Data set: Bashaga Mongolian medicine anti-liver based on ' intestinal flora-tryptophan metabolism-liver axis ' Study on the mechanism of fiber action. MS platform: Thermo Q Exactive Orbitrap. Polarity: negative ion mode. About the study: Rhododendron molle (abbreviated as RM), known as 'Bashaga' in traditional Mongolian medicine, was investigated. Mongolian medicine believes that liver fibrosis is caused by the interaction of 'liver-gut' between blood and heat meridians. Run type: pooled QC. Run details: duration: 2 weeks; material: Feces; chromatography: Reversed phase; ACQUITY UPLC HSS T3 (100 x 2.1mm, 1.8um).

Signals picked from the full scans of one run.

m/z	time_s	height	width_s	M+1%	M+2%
605.2028	317	1.5e5	9	-	-
535.2199	317	1.2e5	9	-	-
191.8542	317	1.2e5	30	-	-
527.1867	317	1.2e5	9	-	-
226.8006	317	1.0e5	13	-	-
129.9746	317	1.0e5	30	-	-
159.8776	317	1.0e5	30	-	-
356.0471	317	9.5e4	11	-	-
145.8610	317	9.0e4	15	-	-
311.1499	317	8.9e4	11	-	-
161.8747	317	8.0e4	17	-	-
535.2733	317	7.9e4	11	-	-
551.3040	317	7.6e4	26	-	-
401.2000	317	7.4e4	9	-	-
571.1956	317	6.8e4	7	-	-
655.4418	317	6.5e4	9	-	-
582.2128	317	6.4e4	11	-	-
139.8716	317	6.3e4	13	-	-
638.3302	317	6.3e4	28	-	-
622.1916	317	5.8e4	9	-	-
225.0552	317	5.3e4	11	-	-
122.0235	317	5.0e4	37	-	-
170.8698	317	2.5e4	46	-	-
439.2699	317	2.4e4	22	-	-
313.2384	319	2.5e5	13	24	-
393.1953	319	2.0e5	11	-	-
497.3487	319	1.9e5	11	-	-
477.3220	319	1.3e5	24	32	-
597.3262	319	1.2e5	22	-	-
279.1581	319	1.0e5	9	-	-
519.3328	319	8.5e4	17	-	-
285.2070	319	5.9e4	13	-	-
486.3182	322	2.7e5	9	-	-
327.2176	322	1.9e5	26	-	-
459.1790	322	1.4e5	7	-	-
491.3010	322	1.3e5	11	-	-
449.2912	322	1.0e5	11	-	-
177.0912	322	6.4e4	13	-	-
177.8438	322	5.6e4	37	-	-
572.3434	322	3.1e4	17	-	-
181.1588	322	2.7e4	20	-	-
593.3341	324	4.4e5	13	38	-
631.3265	324	3.0e5	7	-	-
721.4289	324	2.7e5	20	36	-
695.2744	324	2.3e5	9	-	-
680.3276	324	2.3e5	7	-	-
921.4840	324	1.6e5	7	62	-
633.3251	324	8.0e4	7	-	-
503.3383	324	7.5e4	20	-	-
712.2635	324	7.4e4	9	-	-
781.5594	324	6.9e4	22	-	-
659.3183	324	6.3e4	20	-	-
611.3438	324	5.4e4	7	-	-
397.2591	324	3.2e4	26	-	-
385.2382	324	2.3e4	13	-	-
593.1298	326	2.8e5	9	-	-
497.2938	326	1.8e5	15	-	-
649.2687	326	1.7e5	9	-	-
549.2521	326	1.1e5	13	-	-
407.2103	326	1.0e5	13	-	-
375.1941	326	8.3e4	9	-	-
533.3483	326	6.9e4	9	-	-
459.1146	326	5.8e4	15	-	-
355.2490	326	4.3e4	59	-	-
504.3416	326	4.2e4	30	-	-
585.4002	326	3.8e4	20	-	-
656.3295	326	3.5e4	13	-	-
451.3064	326	3.5e4	13	-	-
617.2408	328	3.4e4	17	-	-
633.4003	330	3.7e5	11	40	-
138.0185	330	3.2e4	93	-	-
407.2801	332	5.0e5	9	20	-
307.1913	332	4.8e5	6	-	-
221.1542	332	3.4e5	6	-	-
309.2070	332	2.7e5	15	20	-
482.2872	332	2.5e5	9	-	-
550.1111	332	2.3e5	13	32	79
465.2972	332	2.2e5	9	-	-
519.2780	332	2.1e5	9	-	-
891.4740	332	1.8e5	6	-	-
489.3585	332	1.8e5	11	-	-
457.2956	332	1.2e5	9	-	-
553.3201	332	1.1e5	37	-	-
493.3170	332	1.1e5	43	-	-
491.3379	332	1.1e5	13	41	-
511.3271	332	1.1e5	9	-	-
419.2914	332	9.8e4	6	-	-
179.8410	332	8.3e4	13	-	-
554.1046	332	8.3e4	11	-	-
539.3587	332	8.1e4	9	-	-
146.9602	332	7.4e4	191	-	-
523.3274	332	7.2e4	22	-	-
698.9093	332	7.1e4	13	-	-
513.2882	332	6.8e4	13	-	-
511.2729	332	6.6e4	52	-	-
158.8456	332	6.5e4	13	-	-
311.1688	332	6.4e4	9	-	-
525.2870	332	6.1e4	24	-	-
519.2268	332	5.7e4	13	-	-
245.0428	332	5.4e4	11	-	-
657.4565	332	5.4e4	24	-	-
119.9456	332	5.4e4	17	-	-
477.2853	332	5.3e4	24	-	-
379.2490	332	5.2e4	26	-	-
335.2227	332	5.1e4	11	-	-
433.2591	332	4.9e4	17	-	-
213.8825	332	4.7e4	50	-	-
391.2131	332	4.7e4	9	-	-
195.8010	332	4.6e4	20	-	-
251.8456	332	4.4e4	35	-	-
576.2034	332	4.4e4	15	-	-
585.3087	332	4.3e4	17	-	-
553.3390	332	4.2e4	13	-	-
289.7437	332	2.6e4	11	-	-
268.7788	332	2.2e4	46	-	-
457.2569	335	4.4e5	11	-	-
779.5458	335	2.3e5	13	-	-
552.1884	335	1.1e5	9	-	-
279.1600	335	9.5e4	11	-	-
681.1291	335	9.3e4	17	-	-
463.3430	335	8.1e4	30	-	-
190.0137	335	8.1e4	237	-	-
393.1005	335	5.8e4	11	-	-
328.2210	335	3.6e4	26	-	-
396.7878	335	3.5e4	22	-	-
149.0233	335	3.0e4	63	-	-
252.9160	335	3.0e4	26	-	-
603.1867	337	5.4e4	15	-	-
569.1795	337	4.8e4	13	-	-
379.2146	337	4.5e4	24	-	-
425.2000	337	2.6e4	15	-	-
465.3217	339	1.7e5	13	35	-
386.2912	339	7.4e4	20	-	-
513.3430	339	6.9e4	17	-	-
349.2016	339	4.6e4	15	-	-
405.1947	339	3.6e4	9	-	-
401.2356	339	3.4e4	9	-	-
387.2539	341	2.6e5	9	-	-
339.1996	341	2.2e5	89	18	-
349.2381	341	1.0e5	7	-	-
361.2053	341	9.5e4	15	-	-
643.3229	341	6.3e4	9	-	-
326.8299	341	6.3e4	24	-	-
529.2832	341	5.8e4	22	-	-
441.7732	341	3.3e4	63	-	-
653.4259	341	2.8e4	22	-	-
250.8580	341	2.5e4	17	-	-
580.3274	343	5.4e5	9	40	-
485.3271	343	3.2e5	11	39	-
371.1533	343	2.3e5	9	-	-
363.2541	343	8.4e4	9	-	-
325.1655	343	7.3e4	11	-	-
455.2671	343	6.2e4	26	-	-
179.9353	343	3.6e4	24	-	-
458.1612	343	3.5e4	13	-	-
441.2858	343	3.1e4	24	-	-
243.1962	343	2.6e4	70	-	-
390.8702	343	2.5e4	28	-	-
533.3114	343	2.4e4	13	-	-
241.9109	343	2.3e4	20	-	-
437.2908	345	5.0e5	15	28	-
748.3879	345	3.2e5	9	-	-
495.2780	345	2.3e5	11	24	-
393.2917	345	1.8e5	13	-	-
459.2732	345	1.8e5	17	-	-
369.1731	345	1.7e5	11	-	-
383.2415	345	1.6e5	13	-	-
293.2121	345	1.5e5	9	-	-
539.3045	345	1.5e5	13	35	-
537.2153	345	1.3e5	11	-	-
211.1333	345	1.1e5	22	-	-
415.1787	345	9.0e4	11	-	-
568.2499	345	8.4e4	15	-	-
351.1842	345	8.3e4	15	-	-
440.1186	345	8.2e4	13	-	-
505.3166	345	7.8e4	13	-	-
127.0137	345	6.3e4	100	-	-
357.2645	345	5.3e4	11	-	-
207.1383	345	5.3e4	11	-	-
281.1757	345	4.3e4	13	-	-
448.3148	345	3.7e4	17	-	-
225.1491	345	3.5e4	13	-	-
319.1912	345	3.5e4	13	-	-
464.3462	345	3.4e4	17	-	-
443.2797	345	3.3e4	20	-	-
478.3249	345	3.0e4	11	-	-
494.3564	345	2.9e4	15	-	-
337.8765	345	2.8e4	56	-	-
481.3169	345	2.7e4	39	-	-
115.0387	345	2.5e4	32	-	-
237.1855	345	2.5e4	11	-	-
449.3271	348	2.8e5	28	31	-
583.1971	348	1.2e5	17	-	-
551.2599	348	1.2e5	24	-	-
372.1663	348	5.9e4	9	-	-
157.8619	348	2.4e4	22	-	-
491.2099	350	2.5e5	17	21	-
541.3152	350	1.6e5	11	-	-
573.2515	350	1.3e5	9	-	-
505.3534	350	1.1e5	17	-	-
